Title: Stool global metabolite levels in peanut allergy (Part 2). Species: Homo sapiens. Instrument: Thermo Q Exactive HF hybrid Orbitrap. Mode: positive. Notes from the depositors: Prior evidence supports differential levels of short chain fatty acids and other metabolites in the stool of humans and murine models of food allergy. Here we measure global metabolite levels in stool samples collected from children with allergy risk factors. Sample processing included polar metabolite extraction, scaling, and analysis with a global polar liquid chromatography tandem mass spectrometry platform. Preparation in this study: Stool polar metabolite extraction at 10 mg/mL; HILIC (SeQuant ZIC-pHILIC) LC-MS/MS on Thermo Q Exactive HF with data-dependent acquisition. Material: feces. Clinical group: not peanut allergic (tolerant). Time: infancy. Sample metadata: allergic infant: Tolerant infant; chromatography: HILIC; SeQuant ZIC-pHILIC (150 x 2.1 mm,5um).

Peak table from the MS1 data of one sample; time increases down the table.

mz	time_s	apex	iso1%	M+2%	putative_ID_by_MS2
83.0611	10	1.8e6	3	-
74.0608	10	1.0e6	-	-
100.0763	13	1.1e6	-	-
114.0918	17	2.0e6	3	-
80.0502	110	3.4e6	-	-
144.9823	134	1.4e6	2	-
128.9538	135	2.3e6	-	-
212.0952	146	3.5e6	-	-
135.1017	146	1.3e6	-	-
388.3425	169	1.8e7	23	1
371.3159	169	1.7e7	22	1
338.3419	172	1.9e6	10	-
174.1280	173	4.2e6	8	-
326.3057	173	1.0e6	12	-
259.1907	177	2.1e6	6	-
300.2901	177	1.6e6	8	-	Palmitoylethanolamide, C18H37NO2 [M+H]+
324.2902	177	1.2e6	12	-	C20H38NO2+
295.2272	177	1.2e6	10	-	C18H31O3+
404.2071	178	8.5e6	10	1	C22H30NO6+
387.1808	180	1.3e6	14	-
223.0969	182	1.8e6	6	-
243.1833	182	9.6e5	16	-
355.2593	183	2.7e6	10	-	C19H35N2O4+
300.1597	186	5.8e6	7	-	C18H22NO3+
319.1907	186	4.7e6	7	-
199.1808	188	1.1e6	8	-	C11H23N2O+
225.1963	191	3.8e6	6	-	Dicyclohexylurea, C13H24N2O [M+H]+
570.3190	191	1.8e6	24	5
187.1266	191	1.7e6	-	-
229.1373	191	1.5e6	6	-	C11H21N2OS+
213.1598	196	2.2e7	8	-	C11H21N2O2+
171.1492	198	1.7e7	6	-
210.1126	198	7.3e6	7	-	C11H16NO3+
236.1282	198	1.4e6	9	-
533.3961	198	1.1e6	34	-
439.2805	200	2.3e6	16	-
342.2274	200	1.9e6	12	-
279.1700	202	1.1e6	16	-
476.3073	202	1.1e6	22	-
221.0743	204	3.2e6	7	4	2-(4-Morpholinyl)benzothiazole, C11H12N2OS [M+H]+
